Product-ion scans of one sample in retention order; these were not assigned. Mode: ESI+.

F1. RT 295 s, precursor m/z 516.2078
Ion m/z | 516.2068 | 513.1994 | 177.0865 | 133.0668 | 513.7012 | 144.0538 | 514.2006 | 166.0645 | 240.0743 | 188.0759 | 134.0693 | 221.1049 | 331.1267 | 514.7068 | 233.0325 | 180.0738 | 124.0613 | 375.1399 | 287.0995 | 508.1731 | 373.0647 | 491.1844
RA | 100 | 11 | 9 | 8 | 8 | 7 | 4 | 3 | 2 | 2 | 2 | 2 | 2 | 2 | 2 | 2 | 1 | 1 | 1 | 1 | 1 | 1

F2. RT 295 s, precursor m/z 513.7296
Ion m/z | 133.0665 | 177.0851 | 166.0638 | 144.0550 | 277.0530 | 233.0332 | 218.0658 | 124.0624 | 221.1046 | 262.0885 | 196.0542 | 188.0775 | 189.0164 | 122.0424 | 102.0507 | 491.7018 | 240.0741 | 232.0953 | 265.1205 | 180.0729 | 331.1234 | 266.1275
RA | 100 | 77 | 42 | 32 | 19 | 19 | 17 | 16 | 15 | 15 | 15 | 15 | 13 | 13 | 13 | 12 | 11 | 11 | 10 | 10 | 10 | 9

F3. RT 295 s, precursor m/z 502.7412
Ion m/z | 133.0660 | 177.0850 | 134.0683 | 144.0554 | 102.0518 | 221.1062 | 166.0653 | 155.0757 | 146.0736 | 178.0882 | 175.0751 | 89.0454 | 347.1150 | 124.0602 | 188.0706 | 476.1492 | 479.1749 | 243.0827 | 123.0705 | 180.0760 | 376.1500 | 375.1412
RA | 100 | 65 | 16 | 16 | 13 | 13 | 11 | 11 | 9 | 8 | 8 | 7 | 6 | 6 | 6 | 6 | 6 | 6 | 6 | 5 | 5 | 5

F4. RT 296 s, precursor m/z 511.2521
Ion m/z | 133.0656 | 177.0867 | 102.0518 | 144.0565 | 166.0643 | 387.1609 | 233.0331 | 188.0777 | 221.1045 | 393.1517 | 491.1956 | 251.0443 | 491.6941 | 155.0745 | 240.0752 | 218.0663 | 134.0675 | 478.1809 | 180.0710 | 277.0593 | 351.0356 | 335.1924
RA | 100 | 50 | 36 | 26 | 24 | 19 | 17 | 16 | 16 | 15 | 15 | 14 | 13 | 13 | 12 | 12 | 12 | 12 | 11 | 11 | 10 | 9

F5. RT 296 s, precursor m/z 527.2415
Ion m/z | 133.0697 | 177.0901 | 144.0586 | 166.0686 | 221.1115 | 102.0553 | 155.0795 | 134.0731 | 178.0927 | 124.0638 | 188.0786 | 175.0739 | 146.0746 | 435.1606 | 265.1342 | 287.1082 | 122.0485 | 131.0538 | 479.1882 | 419.1761 | 375.1553 | 243.0877
RA | 100 | 70 | 34 | 22 | 17 | 13 | 9 | 9 | 9 | 8 | 8 | 7 | 7 | 5 | 5 | 5 | 4 | 4 | 4 | 4 | 4 | 4

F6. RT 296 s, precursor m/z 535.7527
Ion m/z | 133.0698 | 177.0902 | 144.0593 | 166.0694 | 221.1115 | 188.0813 | 102.0550 | 277.0618 | 218.0711 | 240.0802 | 155.0794 | 199.0699 | 525.2191 | 513.7101 | 178.0939 | 262.0905 | 196.0613 | 134.0713 | 265.1317 | 233.0404 | 287.1115 | 131.0543
RA | 100 | 81 | 59 | 34 | 22 | 19 | 12 | 11 | 10 | 9 | 8 | 8 | 7 | 7 | 7 | 7 | 6 | 6 | 6 | 6 | 6 | 6

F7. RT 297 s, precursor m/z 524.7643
Ion m/z | 133.0692 | 177.0906 | 144.0589 | 102.0549 | 155.0779 | 124.0652 | 221.1104 | 166.0687 | 146.0746 | 175.0735 | 523.2109 | 134.0735 | 178.0933 | 131.0549 | 188.0790 | 435.1679 | 331.1313 | 199.0702 | 265.1318 | 111.0580 | 463.1963 | 479.1878
RA | 100 | 67 | 20 | 16 | 15 | 15 | 12 | 11 | 10 | 7 | 6 | 5 | 5 | 5 | 4 | 4 | 4 | 4 | 3 | 3 | 3 | 3

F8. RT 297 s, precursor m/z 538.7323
Ion m/z | 538.7329 | 133.0694 | 177.0901 | 144.0586 | 535.7246 | 536.2226 | 166.0688 | 535.2229 | 537.2184 | 221.1104 | 536.7196 | 188.0801 | 199.0676 | 233.0377 | 435.1702
RA | 100 | 10 | 7 | 6 | 5 | 5 | 4 | 2 | 2 | 2 | 2 | 2 | 2 | 1 | 1

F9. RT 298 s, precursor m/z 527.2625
Ion m/z | 133.0749 | 177.0970 | 144.0641 | 166.0766 | 102.0587 | 221.1201 | 124.0707 | 146.0823 | 525.2409 | 178.1022 | 155.0849 | 131.0588 | 523.2248 | 134.0778 | 298.0420 | 188.0863 | 175.0800 | 347.1381 | 391.1603 | 419.1919 | 199.0759 | 117.0818
RA | 100 | 80 | 48 | 20 | 19 | 16 | 12 | 9 | 8 | 8 | 8 | 7 | 7 | 6 | 6 | 5 | 5 | 5 | 5 | 5 | 5 | 5

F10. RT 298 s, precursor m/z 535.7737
Ion m/z | 133.0752 | 177.0972 | 144.0642 | 166.0769 | 221.1191 | 188.0889 | 218.0814 | 124.0683 | 240.0962 | 277.0715 | 233.0474 | 284.1180 | 513.2347 | 134.0775 | 117.0790 | 178.1003 | 210.0973 | 513.7274 | 525.2482 | 262.1004 | 365.1144 | 375.1620
RA | 100 | 90 | 57 | 48 | 25 | 24 | 16 | 12 | 11 | 10 | 10 | 8 | 8 | 7 | 7 | 7 | 7 | 7 | 7 | 7 | 7 | 7

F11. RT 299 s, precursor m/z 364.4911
Ion m/z | 233.0493 | 189.0267 | 207.0352 | 277.0737 | 251.0593 | 174.0565 | 321.0954 | 145.0042 | 163.0118 | 218.0804 | 139.0414 | 196.0719 | 152.0467 | 271.1103 | 262.1018 | 183.0573 | 126.0342 | 227.0871 | 240.0899 | 160.9827 | 166.0598 | 225.0406
RA | 100 | 73 | 59 | 49 | 49 | 48 | 47 | 39 | 34 | 33 | 25 | 23 | 21 | 21 | 18 | 17 | 17 | 16 | 16 | 15 | 15 | 15

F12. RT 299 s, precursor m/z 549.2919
Ion m/z | 133.0796 | 177.1032 | 144.0703 | 166.0817 | 221.1276 | 155.0918 | 102.0620 | 188.0923 | 178.1066 | 210.1009 | 134.0822 | 287.1315 | 199.0861 | 175.0861 | 124.0747 | 243.1073 | 146.0888 | 309.1768 | 523.2452 | 305.1430 | 222.1292 | 265.1523
RA | 100 | 69 | 40 | 30 | 22 | 20 | 18 | 16 | 13 | 11 | 10 | 9 | 8 | 8 | 8 | 7 | 7 | 7 | 7 | 6 | 6 | 5

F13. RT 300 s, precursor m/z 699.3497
Ion m/z | 699.3477 | 696.3366 | 697.3350 | 696.8389 | 133.0793 | 481.2432 | 437.2103 | 393.1910 | 697.8329 | 525.2623 | 111.0365 | 243.1132 | 482.2446 | 177.1026 | 200.1332 | 136.0675 | 261.1119 | 221.1239 | 349.1631 | 526.2746 | 221.0945 | 312.1107
RA | 100 | 24 | 18 | 15 | 13 | 8 | 6 | 6 | 6 | 6 | 5 | 5 | 5 | 5 | 5 | 5 | 5 | 5 | 4 | 4 | 4 | 4

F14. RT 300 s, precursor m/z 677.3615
Ion m/z | 133.0787 | 177.1009 | 674.3059 | 273.1453 | 137.0532 | 226.1036 | 155.0612 | 490.1746 | 131.0636 | 199.0866 | 568.2767 | 675.2665 | 269.0414 | 173.0772 | 507.2286 | 419.2022 | 458.2043 | 283.1561 | 166.0779 | 120.0782 | 174.0761 | 111.0392
RA | 100 | 78 | 42 | 37 | 36 | 29 | 28 | 26 | 26 | 22 | 21 | 20 | 20 | 20 | 20 | 19 | 19 | 18 | 18 | 17 | 17 | 17

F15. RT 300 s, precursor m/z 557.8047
Ion m/z | 133.0792 | 144.0699 | 177.1035 | 166.0818 | 221.1272 | 188.0947 | 124.0751 | 178.1073 | 535.2642 | 265.1482 | 262.1106 | 199.0820 | 218.0881 | 240.1028 | 134.0829 | 233.0589 | 155.0921 | 175.0892 | 535.7618 | 210.1070 | 102.0629 | 375.1758
RA | 100 | 59 | 58 | 30 | 20 | 15 | 10 | 9 | 9 | 8 | 8 | 8 | 7 | 7 | 7 | 7 | 6 | 6 | 6 | 6 | 6 | 5

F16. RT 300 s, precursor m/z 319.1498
Ion m/z | 148.0686 | 166.0773 | 194.0723 | 134.0532 | 176.0632 | 149.0707 | 135.0603 | 301.1449 | 136.0691 | 107.0653 | 231.1387 | 124.0696 | 189.9628 | 273.1465 | 110.0517 | 106.0594 | 229.1215 | 258.1028 | 132.0758 | 196.0922 | 167.0822 | 195.0695
RA | 100 | 57 | 46 | 18 | 17 | 16 | 13 | 9 | 8 | 8 | 7 | 7 | 7 | 7 | 7 | 6 | 6 | 6 | 6 | 5 | 5 | 5

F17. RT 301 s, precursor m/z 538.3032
Ion m/z | 133.0796 | 177.1035 | 102.0623 | 124.0746 | 155.0913 | 146.0862 | 131.0634 | 221.1272 | 134.0824 | 89.0548 | 168.0990 | 117.0849 | 175.0889 | 111.0667 | 535.7628 | 113.0522 | 199.1143 | 115.0696 | 120.0714 | 178.1059 | 144.0707 | 164.0975
RA | 100 | 49 | 46 | 31 | 18 | 12 | 8 | 7 | 6 | 5 | 5 | 5 | 5 | 5 | 4 | 4 | 4 | 3 | 3 | 3 | 3 | 3

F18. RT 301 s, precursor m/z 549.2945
Ion m/z | 133.0796 | 177.1034 | 144.0698 | 166.0820 | 102.0624 | 221.1274 | 155.0914 | 146.0862 | 188.0941 | 134.0820 | 124.0751 | 178.1060 | 175.0875 | 131.0634 | 243.1097 | 117.0848 | 265.1496 | 523.2529 | 210.1052 | 479.2190 | 199.0846 | 199.1139
RA | 100 | 76 | 44 | 22 | 20 | 19 | 15 | 10 | 10 | 9 | 9 | 8 | 8 | 6 | 6 | 6 | 5 | 4 | 4 | 4 | 4 | 4

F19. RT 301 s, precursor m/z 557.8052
Ion m/z | 133.0796 | 177.1032 | 144.0699 | 166.0817 | 221.1283 | 188.0941 | 240.1030 | 102.0627 | 535.2650 | 277.0817 | 155.0917 | 210.1068 | 124.0749 | 178.1064 | 233.0593 | 287.1315 | 265.1520 | 196.0754 | 134.0818 | 262.1138 | 437.2096 | 218.0880
RA | 100 | 82 | 76 | 50 | 27 | 15 | 12 | 11 | 11 | 10 | 10 | 9 | 8 | 8 | 8 | 8 | 8 | 7 | 7 | 6 | 6 | 6

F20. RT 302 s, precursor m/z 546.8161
Ion m/z | 133.0796 | 177.1037 | 144.0695 | 221.1273 | 166.0814 | 124.0752 | 102.0627 | 155.0912 | 131.0638 | 188.0919 | 146.0874 | 175.0899 | 178.1049 | 134.0837 | 331.1573 | 347.1532 | 523.2460 | 525.2612 | 111.0668 | 479.2241 | 117.0857 | 349.1608
RA | 100 | 71 | 29 | 18 | 15 | 15 | 14 | 12 | 12 | 9 | 7 | 6 | 5 | 5 | 4 | 4 | 4 | 4 | 4 | 4 | 3 | 3

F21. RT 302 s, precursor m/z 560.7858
Ion m/z | 560.7859 | 177.1037 | 133.0798 | 144.0694 | 557.7733 | 558.2814 | 166.0817 | 221.1265 | 557.2722 | 558.7809 | 188.0933 | 265.1554 | 391.1767 | 134.0836 | 559.2709 | 180.0964 | 233.0574 | 145.0722 | 131.0638 | 551.2744 | 481.2354 | 287.1295
RA | 100 | 10 | 10 | 8 | 6 | 6 | 4 | 3 | 3 | 3 | 3 | 2 | 2 | 2 | 1 | 1 | 1 | 1 | 1 | 1 | 1 | 1

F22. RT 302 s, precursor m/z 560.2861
Ion m/z | 560.2856 | 133.0807 | 177.1040 | 144.0709 | 557.7768 | 557.2764 | 166.0833 | 221.1267 | 558.2776 | 188.0956 | 287.1338 | 210.1067 | 331.1603 | 309.1736 | 233.0583 | 277.0810 | 134.0829 | 437.2147 | 175.0849 | 538.2700 | 391.1726 | 135.0957
RA | 100 | 10 | 9 | 8 | 7 | 5 | 4 | 2 | 2 | 2 | 1 | 1 | 1 | 1 | 1 | 1 | 1 | 1 | 1 | 1 | 1 | 1

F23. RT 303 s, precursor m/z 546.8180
Ion m/z | 133.0798 | 177.1043 | 144.0693 | 102.0628 | 166.0815 | 221.1267 | 131.0662 | 155.0922 | 199.1127 | 545.2686 | 188.0946 | 117.0872 | 178.1089 | 331.1493 | 124.0749 | 479.2293 | 265.1512 | 134.0834 | 481.2381 | 463.2283 | 168.0994 | 199.0857
RA | 100 | 76 | 39 | 23 | 23 | 16 | 10 | 9 | 9 | 9 | 8 | 7 | 7 | 7 | 7 | 6 | 6 | 5 | 5 | 5 | 5 | 4

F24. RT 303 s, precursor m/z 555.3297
Ion m/z | 133.0791 | 177.1038 | 144.0699 | 166.0842 | 188.0952 | 221.1301 | 102.0621 | 277.0827 | 262.1154 | 199.0843 | 124.0768 | 535.2670 | 284.1283 | 210.1015 | 175.0869 | 349.1653 | 233.0587 | 523.2455 | 251.0645 | 189.0343 | 178.1076 | 309.1786
RA | 100 | 69 | 59 | 29 | 17 | 16 | 12 | 12 | 12 | 11 | 10 | 9 | 9 | 8 | 8 | 8 | 7 | 7 | 7 | 7 | 7 | 7

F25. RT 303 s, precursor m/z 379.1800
Ion m/z | 233.0581 | 277.0816 | 218.0882 | 379.1810 | 140.0433 | 251.0688 | 145.0120 | 207.0433 | 138.0279 | 152.0526 | 241.0015 | 163.0216 | 133.0797 | 139.0448 | 189.0335 | 148.0535 | 217.0823 | 321.1119 | 196.0731 | 147.0319 | 174.0646 | 365.1336
RA | 100 | 68 | 66 | 66 | 64 | 63 | 58 | 53 | 48 | 45 | 42 | 40 | 40 | 40 | 39 | 33 | 32 | 31 | 30 | 29 | 28 | 28

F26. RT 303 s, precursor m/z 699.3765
Ion m/z | 133.0809 | 177.1046 | 111.0420 | 195.1135 | 120.0780 | 375.1812 | 124.0704 | 180.0948 | 419.2123 | 507.2505 | 155.0626 | 134.0825 | 331.1588 | 137.0573 | 217.1075 | 283.1653 | 696.3279 | 243.1089 | 327.1940 | 439.1139 | 287.1374 | 639.3236
RA | 100 | 63 | 34 | 32 | 25 | 25 | 22 | 21 | 21 | 20 | 19 | 19 | 19 | 16 | 16 | 16 | 16 | 16 | 16 | 15 | 15 | 15

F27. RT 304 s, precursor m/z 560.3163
Ion m/z | 133.0802 | 177.1039 | 102.0630 | 124.0752 | 155.0914 | 146.0871 | 134.0824 | 221.1276 | 557.2775 | 111.0674 | 144.0698 | 178.1085 | 131.0647 | 117.0850 | 175.0885 | 557.7774 | 89.0558 | 159.0948 | 265.1506 | 115.0688 | 168.0999 | 283.1624
RA | 100 | 37 | 32 | 25 | 13 | 13 | 8 | 7 | 7 | 6 | 6 | 5 | 4 | 4 | 4 | 4 | 3 | 3 | 3 | 3 | 2 | 2

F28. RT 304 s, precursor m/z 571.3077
Ion m/z | 133.0803 | 177.1040 | 144.0700 | 166.0824 | 221.1277 | 124.0750 | 102.0635 | 188.0943 | 155.0928 | 134.0820 | 131.0642 | 287.1324 | 178.1071 | 265.1510 | 331.1536 | 175.0878 | 146.0861 | 435.2002 | 349.1673 | 523.2507 | 479.2270 | 309.1783
RA | 100 | 71 | 44 | 24 | 20 | 14 | 13 | 12 | 10 | 7 | 7 | 6 | 6 | 5 | 5 | 5 | 4 | 4 | 4 | 4 | 4 | 3

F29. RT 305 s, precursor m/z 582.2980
Ion m/z | 582.2983 | 133.0800 | 144.0700 | 177.1041 | 579.2888 | 579.7909 | 166.0821 | 188.0949 | 580.2918 | 221.1289 | 210.1051 | 134.0841 | 419.2049 | 569.2814 | 525.2676 | 178.1061 | 435.2024 | 557.2681 | 331.1563 | 287.1311 | 580.7935 | 375.1779
RA | 100 | 7 | 6 | 5 | 4 | 4 | 4 | 3 | 3 | 1 | 1 | 1 | 1 | 1 | 1 | 1 | 1 | 1 | 1 | 1 | 1 | 1

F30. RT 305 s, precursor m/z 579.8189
Ion m/z | 133.0801 | 177.1046 | 144.0699 | 166.0824 | 221.1282 | 188.0944 | 134.0829 | 265.1524 | 196.0761 | 178.1075 | 155.0919 | 218.0918 | 284.1270 | 210.1062 | 435.2002 | 287.1337 | 557.2794 | 262.1128 | 233.0578 | 131.0653 | 419.2085 | 331.1556
RA | 100 | 81 | 68 | 32 | 22 | 21 | 12 | 10 | 10 | 9 | 9 | 8 | 8 | 7 | 7 | 7 | 6 | 6 | 6 | 6 | 6 | 5

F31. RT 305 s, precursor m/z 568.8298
Ion m/z | 133.0799 | 177.1040 | 144.0702 | 166.0822 | 102.0625 | 221.1278 | 155.0928 | 124.0743 | 146.0862 | 134.0837 | 131.0646 | 188.0938 | 175.0892 | 567.2711 | 287.1329 | 391.1734 | 199.1193 | 265.1540 | 111.0677 | 178.1069 | 481.2430 | 113.0547
RA | 100 | 71 | 36 | 18 | 18 | 16 | 15 | 14 | 9 | 9 | 8 | 8 | 7 | 6 | 6 | 5 | 5 | 5 | 5 | 4 | 4 | 4

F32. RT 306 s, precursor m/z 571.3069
Ion m/z | 133.0797 | 177.1035 | 144.0693 | 166.0831 | 102.0629 | 221.1290 | 155.0901 | 124.0746 | 178.1075 | 134.0827 | 188.0936 | 391.1739 | 569.2858 | 117.0849 | 331.1570 | 435.1989 | 146.0869 | 523.2444 | 199.1168 | 419.2025 | 131.0640 | 243.1058
RA | 100 | 83 | 47 | 24 | 21 | 18 | 14 | 12 | 10 | 10 | 9 | 7 | 7 | 6 | 6 | 6 | 6 | 5 | 5 | 5 | 5 | 5

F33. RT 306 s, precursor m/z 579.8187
Ion m/z | 133.0798 | 177.1031 | 144.0700 | 166.0818 | 221.1295 | 188.0941 | 210.1086 | 102.0608 | 262.1127 | 391.1790 | 218.0863 | 178.1071 | 265.1533 | 134.0839 | 240.1000 | 233.0587 | 155.0925 | 287.1355 | 199.0850 | 557.2745 | 375.1845 | 463.2260
RA | 100 | 74 | 62 | 36 | 23 | 16 | 12 | 10 | 9 | 9 | 8 | 8 | 8 | 7 | 6 | 6 | 6 | 6 | 6 | 6 | 6 | 6

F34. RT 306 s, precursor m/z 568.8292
Ion m/z | 133.0798 | 177.1033 | 144.0705 | 102.0619 | 221.1294 | 166.0835 | 155.0903 | 124.0744 | 134.0842 | 567.2759 | 265.1532 | 188.0942 | 146.0863 | 178.1077 | 175.0869 | 131.0631 | 287.1321 | 391.1785 | 199.0848 | 349.1671 | 210.1033 | 117.0840
RA | 100 | 88 | 45 | 24 | 20 | 20 | 18 | 17 | 16 | 13 | 10 | 10 | 10 | 9 | 8 | 6 | 6 | 6 | 6 | 6 | 6 | 6

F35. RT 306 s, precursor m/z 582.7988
Ion m/z | 582.7976 | 133.0801 | 177.1043 | 144.0695 | 579.7951 | 166.0799 | 102.0615 | 221.1255 | 580.2969 | 579.2872 | 134.0829 | 131.0632 | 146.0875 | 580.7822 | 178.1052 | 155.0929 | 124.0753 | 188.0912 | 309.1700 | 180.0959 | 179.1107 | 217.1189
RA | 100 | 22 | 15 | 9 | 6 | 5 | 4 | 4 | 4 | 3 | 3 | 3 | 3 | 3 | 3 | 2 | 2 | 2 | 2 | 2 | 2 | 1

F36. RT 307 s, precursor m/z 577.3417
Ion m/z | 133.0798 | 177.1036 | 144.0710 | 166.0819 | 221.1281 | 188.0928 | 102.0640 | 124.0757 | 262.1143 | 178.1127 | 131.0634 | 168.0987 | 284.1265 | 240.1008 | 122.0605 | 155.0957 | 134.0818 | 210.1083 | 283.1612 | 557.2758 | 232.1157 | 222.1314
RA | 100 | 79 | 66 | 43 | 29 | 20 | 16 | 13 | 10 | 9 | 9 | 8 | 8 | 8 | 8 | 8 | 7 | 7 | 7 | 7 | 7 | 7

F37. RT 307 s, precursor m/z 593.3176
Ion m/z | 133.0792 | 177.1035 | 144.0697 | 166.0815 | 221.1282 | 124.0745 | 102.0622 | 188.0922 | 146.0863 | 155.0923 | 131.0642 | 134.0822 | 265.1492 | 178.1056 | 199.1164 | 287.1344 | 419.2026 | 175.0880 | 210.1063 | 349.1669 | 331.1568 | 168.0960
RA | 100 | 73 | 50 | 35 | 16 | 14 | 13 | 12 | 10 | 10 | 8 | 7 | 5 | 5 | 5 | 5 | 5 | 4 | 4 | 4 | 4 | 4

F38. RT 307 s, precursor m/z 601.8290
Ion m/z | 133.0790 | 177.1031 | 144.0696 | 166.0816 | 221.1274 | 188.0942 | 134.0830 | 210.1051 | 155.0902 | 102.0612 | 178.1079 | 124.0743 | 175.0861 | 479.2195 | 265.1513 | 507.2529 | 375.1809 | 567.2716 | 569.2904 | 131.0659 | 199.0832 | 579.2781
RA | 100 | 81 | 57 | 52 | 34 | 25 | 14 | 14 | 11 | 10 | 10 | 9 | 8 | 7 | 6 | 6 | 6 | 5 | 5 | 5 | 5 | 5

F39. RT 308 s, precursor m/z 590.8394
Ion m/z | 133.0796 | 177.1035 | 144.0692 | 166.0816 | 221.1273 | 124.0742 | 155.0914 | 102.0619 | 188.0935 | 146.0864 | 134.0829 | 265.1530 | 178.1071 | 199.1154 | 175.0873 | 131.0635 | 567.2727 | 122.0566 | 199.0842 | 243.1118 | 309.1773 | 525.2608
RA | 100 | 67 | 36 | 26 | 23 | 15 | 14 | 14 | 12 | 8 | 7 | 7 | 7 | 6 | 6 | 5 | 4 | 4 | 4 | 4 | 4 | 4

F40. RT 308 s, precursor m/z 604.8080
Ion m/z | 604.8102 | 177.1029 | 144.0696 | 133.0796 | 601.3014 | 166.0811 | 602.3015 | 601.7972 | 188.0939 | 221.1267 | 602.8011 | 359.1438 | 210.1060 | 287.1303 | 134.0825 | 603.2997 | 331.1500 | 178.1068 | 525.2550
RA | 100 | 10 | 9 | 8 | 5 | 5 | 4 | 4 | 3 | 3 | 2 | 2 | 1 | 1 | 1 | 1 | 1 | 1 | 1

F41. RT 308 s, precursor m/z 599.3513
Ion m/z | 133.0791 | 177.1032 | 144.0695 | 166.0816 | 221.1273 | 188.0946 | 102.0624 | 124.0736 | 155.0915 | 210.1043 | 287.1321 | 199.1146 | 175.0871 | 232.1165 | 265.1516 | 199.0824 | 284.1274 | 219.1143 | 233.0571 | 134.0834 | 178.1086 | 218.0880
RA | 100 | 80 | 58 | 49 | 24 | 22 | 13 | 10 | 10 | 9 | 7 | 6 | 6 | 6 | 6 | 5 | 5 | 5 | 5 | 5 | 5 | 5

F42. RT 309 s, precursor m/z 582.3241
Ion m/z | 133.0789 | 102.0618 | 177.1027 | 124.0738 | 155.0904 | 146.0851 | 134.0818 | 111.0669 | 221.1250 | 175.0869 | 168.1000 | 131.0636 | 144.0695 | 178.1089 | 579.7867 | 159.0918 | 579.2805 | 199.1152 | 164.0942
RA | 100 | 50 | 44 | 30 | 16 | 15 | 9 | 7 | 7 | 5 | 5 | 4 | 4 | 3 | 3 | 3 | 3 | 2 | 2

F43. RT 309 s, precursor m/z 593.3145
Ion m/z | 133.0789 | 177.1022 | 144.0688 | 166.0789 | 221.1270 | 102.0625 | 124.0736 | 188.0919 | 146.0847 | 134.0815 | 178.1059 | 155.0909 | 175.0869 | 265.1508 | 391.1722 | 89.0543 | 131.0636 | 435.1922 | 210.1044 | 122.0582 | 479.2168 | 419.2035
RA | 100 | 82 | 40 | 23 | 20 | 18 | 13 | 12 | 9 | 8 | 8 | 7 | 7 | 6 | 6 | 5 | 5 | 4 | 4 | 4 | 3 | 3

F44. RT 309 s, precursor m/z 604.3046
Ion m/z | 604.3058 | 177.1020 | 133.0782 | 144.0690 | 601.7958 | 166.0804 | 601.2935 | 188.0912 | 221.1271 | 602.2970 | 178.1048 | 134.0820 | 210.1055 | 331.1537 | 277.0808 | 359.1438 | 419.2011 | 602.8042 | 229.1407 | 265.1481 | 525.2616 | 199.0825
RA | 100 | 10 | 8 | 8 | 5 | 5 | 5 | 3 | 2 | 2 | 2 | 1 | 1 | 1 | 1 | 1 | 1 | 1 | 1 | 1 | 1 | 1

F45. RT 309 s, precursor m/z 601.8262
Ion m/z | 133.0788 | 177.1021 | 144.0694 | 166.0803 | 188.0933 | 221.1261 | 210.1044 | 134.0822 | 265.1488 | 146.0866 | 199.0838 | 124.0727 | 229.1401 | 178.1033 | 331.1519 | 155.0913 | 262.1105 | 567.2734 | 569.2823 | 131.0616 | 175.0868 | 233.0542
RA | 100 | 71 | 68 | 45 | 24 | 19 | 13 | 11 | 11 | 9 | 8 | 8 | 7 | 7 | 7 | 7 | 7 | 7 | 7 | 6 | 6 | 6

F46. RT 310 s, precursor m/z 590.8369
Ion m/z | 133.0784 | 177.1026 | 144.0682 | 221.1245 | 166.0804 | 102.0612 | 124.0732 | 146.0838 | 188.0927 | 155.0917 | 134.0818 | 131.0650 | 175.0869 | 309.1776 | 287.1304 | 343.1447 | 178.1035 | 117.0830 | 283.1559 | 111.0648 | 199.1161 | 265.1476
RA | 100 | 67 | 48 | 29 | 24 | 23 | 12 | 12 | 11 | 11 | 10 | 9 | 8 | 8 | 8 | 7 | 7 | 6 | 6 | 6 | 6 | 5

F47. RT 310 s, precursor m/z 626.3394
Ion m/z | 626.3403 | 133.0824 | 144.0736 | 177.1089 | 166.0872 | 623.8356 | 623.3282 | 221.1345 | 623.0194 | 624.3328 | 188.0988 | 178.1122 | 210.1142 | 624.0229 | 624.8347 | 419.2196 | 134.0857 | 375.1975 | 142.0336 | 287.1402 | 331.1664 | 601.3109
RA | 100 | 9 | 9 | 7 | 6 | 5 | 5 | 3 | 3 | 3 | 2 | 1 | 1 | 1 | 1 | 1 | 1 | 1 | 1 | 1 | 1 | 1

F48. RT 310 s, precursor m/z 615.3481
Ion m/z | 133.0836 | 177.1089 | 144.0737 | 166.0867 | 221.1343 | 102.0663 | 155.0961 | 124.0787 | 188.0994 | 178.1124 | 134.0868 | 131.0691 | 309.1835 | 117.0912 | 265.1598 | 175.0936 | 393.1994 | 331.1683 | 613.3270 | 210.1137 | 111.0707 | 283.1697
RA | 100 | 75 | 42 | 31 | 22 | 12 | 10 | 9 | 9 | 8 | 8 | 7 | 6 | 6 | 6 | 5 | 5 | 5 | 5 | 4 | 4 | 4

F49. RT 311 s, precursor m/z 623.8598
Ion m/z | 622.0196 | 133.0840 | 177.1091 | 144.0743 | 166.0867 | 221.1343 | 539.9957 | 188.0998 | 210.1107 | 558.0077 | 131.0683 | 155.0971 | 477.9846 | 265.1571 | 393.9669 | 134.0869 | 475.9852 | 243.1183 | 419.2173 | 178.1123 | 413.9698 | 331.1650
RA | 100 | 50 | 40 | 32 | 26 | 15 | 15 | 13 | 7 | 7 | 5 | 5 | 5 | 4 | 4 | 4 | 4 | 3 | 3 | 3 | 3 | 3

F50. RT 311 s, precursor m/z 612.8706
Ion m/z | 133.0838 | 177.1087 | 144.0741 | 166.0872 | 221.1342 | 155.0967 | 102.0659 | 188.1000 | 124.0784 | 199.1233 | 131.0679 | 178.1116 | 146.0913 | 175.0942 | 265.1568 | 611.3120 | 134.0863 | 419.2199 | 117.0892 | 331.1673 | 210.1123 | 222.1369
RA | 100 | 65 | 35 | 28 | 21 | 19 | 15 | 12 | 12 | 10 | 7 | 7 | 7 | 7 | 6 | 5 | 5 | 4 | 4 | 4 | 4 | 3

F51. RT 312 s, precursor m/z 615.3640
Ion m/z | 133.0872 | 177.1139 | 144.0780 | 166.0911 | 221.1395 | 102.0680 | 178.1164 | 124.0808 | 188.1036 | 155.1001 | 134.0904 | 117.0917 | 175.0967 | 210.1162 | 265.1664 | 146.0950 | 391.1959 | 611.3354 | 199.1275 | 131.0717 | 113.0619 | 437.2431
RA | 100 | 70 | 40 | 23 | 19 | 18 | 11 | 11 | 10 | 10 | 7 | 6 | 6 | 5 | 5 | 5 | 4 | 4 | 4 | 4 | 3 | 3

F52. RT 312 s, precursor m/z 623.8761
Ion m/z | 622.0345 | 133.0870 | 144.0773 | 177.1128 | 166.0914 | 540.0099 | 221.1397 | 188.1023 | 477.9949 | 475.9996 | 558.0192 | 178.1181 | 210.1185 | 232.1292 | 265.1687 | 155.1031 | 331.9554 | 134.0891 | 455.9908 | 393.9692 | 479.2515 | 415.9765
RA | 100 | 36 | 32 | 31 | 16 | 14 | 8 | 8 | 6 | 6 | 5 | 4 | 4 | 4 | 3 | 3 | 3 | 3 | 3 | 3 | 3 | 3

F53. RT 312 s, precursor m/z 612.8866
Ion m/z | 133.0871 | 177.1133 | 144.0782 | 124.0819 | 166.0915 | 221.1404 | 155.0993 | 102.0680 | 188.1030 | 134.0900 | 175.0973 | 131.0703 | 178.1181 | 611.3257 | 117.0915 | 309.1959 | 146.0940 | 265.1685 | 199.1267 | 159.1067 | 507.2821 | 111.0730
RA | 100 | 77 | 37 | 23 | 19 | 14 | 13 | 10 | 10 | 10 | 10 | 7 | 7 | 7 | 7 | 7 | 7 | 5 | 5 | 4 | 4 | 4

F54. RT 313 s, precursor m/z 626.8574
Ion m/z | 626.8569 | 133.0868 | 144.0776 | 177.1140 | 166.0906 | 188.1035 | 624.3484 | 623.3440 | 623.8468 | 221.1411 | 624.0386 | 624.8619 | 210.1167 | 155.0992 | 265.1656 | 178.1162 | 134.0900 | 569.3106 | 613.3334 | 419.2354 | 567.3043 | 175.1017
RA | 100 | 17 | 12 | 12 | 8 | 6 | 4 | 4 | 4 | 3 | 2 | 2 | 2 | 2 | 2 | 2 | 2 | 2 | 1 | 1 | 1 | 1

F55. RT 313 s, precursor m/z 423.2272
Ion m/z | 423.2280 | 233.0715 | 133.0873 | 251.0840 | 277.0970 | 152.0604 | 207.0566 | 189.0431 | 196.0889 | 321.1251 | 174.0739 | 145.0183 | 218.1017 | 138.0335 | 240.1123 | 177.1134 | 163.0289 | 262.1261 | 139.0523 | 160.0458 | 365.1536 | 263.0839
RA | 100 | 55 | 54 | 43 | 41 | 35 | 32 | 29 | 28 | 27 | 27 | 27 | 25 | 25 | 22 | 19 | 18 | 15 | 15 | 14 | 14 | 13

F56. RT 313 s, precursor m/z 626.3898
Ion m/z | 133.0907 | 177.1181 | 144.0823 | 155.1046 | 124.0847 | 102.0711 | 146.0984 | 221.1457 | 166.0961 | 623.0541 | 623.8645 | 134.0923 | 623.3644 | 188.1104 | 131.0747 | 624.0645 | 178.1245 | 175.1037 | 624.3660 | 265.1712 | 117.0948 | 283.1891
RA | 100 | 65 | 29 | 26 | 25 | 22 | 18 | 15 | 14 | 11 | 9 | 9 | 8 | 6 | 6 | 5 | 5 | 5 | 5 | 5 | 4 | 4

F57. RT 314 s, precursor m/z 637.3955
Ion m/z | 133.0907 | 177.1188 | 144.0820 | 345.1576 | 166.0956 | 221.1460 | 188.1091 | 124.0860 | 155.1040 | 102.0716 | 146.0987 | 134.0938 | 265.1765 | 346.1584 | 175.1021 | 178.1214 | 309.2004 | 131.0748 | 210.1217 | 470.2470 | 391.2046 | 117.0975
RA | 100 | 72 | 47 | 46 | 19 | 19 | 15 | 15 | 15 | 11 | 9 | 9 | 8 | 8 | 8 | 7 | 7 | 7 | 5 | 5 | 5 | 5

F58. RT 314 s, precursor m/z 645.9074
Ion m/z | 133.0909 | 144.0816 | 177.1181 | 166.0959 | 221.1461 | 188.1095 | 210.1257 | 265.1740 | 146.0971 | 222.1486 | 232.1384 | 102.0710 | 134.0945 | 199.1015 | 155.1046 | 199.1340 | 175.1019 | 481.2791 | 178.1227 | 463.2679 | 131.0751 | 375.2122
RA | 100 | 74 | 70 | 54 | 29 | 23 | 20 | 10 | 9 | 9 | 7 | 7 | 7 | 7 | 6 | 6 | 6 | 5 | 5 | 5 | 5 | 5

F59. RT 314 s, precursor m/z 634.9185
Ion m/z | 133.0910 | 177.1186 | 144.0821 | 166.0955 | 221.1474 | 124.0850 | 155.1042 | 102.0712 | 188.1098 | 134.0950 | 175.1020 | 146.1000 | 345.1577 | 265.1745 | 210.1252 | 199.1330 | 178.1223 | 131.0746 | 287.1593 | 199.1011 | 613.3672 | 309.2047
RA | 100 | 63 | 32 | 25 | 24 | 16 | 15 | 15 | 11 | 9 | 9 | 8 | 7 | 7 | 6 | 6 | 6 | 4 | 4 | 4 | 4 | 4

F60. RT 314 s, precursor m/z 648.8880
Ion m/z | 648.8886 | 133.0905 | 177.1184 | 144.0821 | 166.0960 | 645.8801 | 221.1457 | 188.1097 | 646.3807 | 645.3792 | 210.1234 | 646.8825 | 232.1398 | 287.1564 | 175.1028 | 613.3664 | 481.2839 | 178.1214 | 375.2081
RA | 100 | 11 | 9 | 8 | 7 | 5 | 5 | 3 | 3 | 3 | 3 | 2 | 1 | 1 | 1 | 1 | 1 | 1 | 1

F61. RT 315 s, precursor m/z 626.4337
Ion m/z | 133.0967 | 177.1267 | 102.0763 | 124.0910 | 155.1111 | 146.1057 | 221.1572 | 134.1000 | 131.0813 | 166.1031 | 117.0993 | 111.0820 | 168.1208 | 175.1098 | 178.1299 | 623.0823 | 144.0870 | 623.3936 | 623.8961 | 159.1176 | 199.1412 | 265.1850
RA | 100 | 53 | 42 | 29 | 27 | 21 | 14 | 10 | 9 | 8 | 6 | 6 | 5 | 5 | 5 | 5 | 4 | 4 | 3 | 3 | 3 | 3

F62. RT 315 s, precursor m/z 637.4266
Ion m/z | 133.0972 | 177.1268 | 144.0893 | 345.1735 | 166.1032 | 221.1561 | 124.0903 | 102.0760 | 155.1126 | 188.1180 | 146.1061 | 175.1098 | 134.1010 | 178.1292 | 346.1784 | 353.2445 | 265.1887 | 243.1387 | 210.1322 | 470.2687 | 131.0803 | 435.2573
RA | 100 | 77 | 48 | 30 | 28 | 24 | 15 | 14 | 12 | 11 | 8 | 8 | 7 | 7 | 6 | 5 | 5 | 5 | 5 | 5 | 5 | 4

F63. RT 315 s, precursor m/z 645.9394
Ion m/z | 133.0973 | 177.1268 | 144.0888 | 166.1029 | 221.1570 | 188.1188 | 232.1484 | 210.1350 | 155.1124 | 265.1883 | 124.0890 | 178.1281 | 175.1116 | 134.1005 | 102.0769 | 613.3907 | 131.0821 | 287.1686 | 117.1013 | 347.1989 | 222.1595 | 146.1056
RA | 100 | 66 | 54 | 41 | 28 | 26 | 12 | 11 | 9 | 8 | 7 | 7 | 7 | 7 | 6 | 6 | 5 | 5 | 5 | 5 | 5 | 4

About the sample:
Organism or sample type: Homo sapiens
Mass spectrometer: maXis
Preparation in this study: C18 reversed-phase LC-MS/MS, positive polarity, maXis instrument.
Material: stool
Method: C18 LC-MS/MS, positive mode, maXis
Clinical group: inflammatory bowel disease
Project: IBD Biobank Stool Samples - C18-LC-MS/MS Positive Polarity
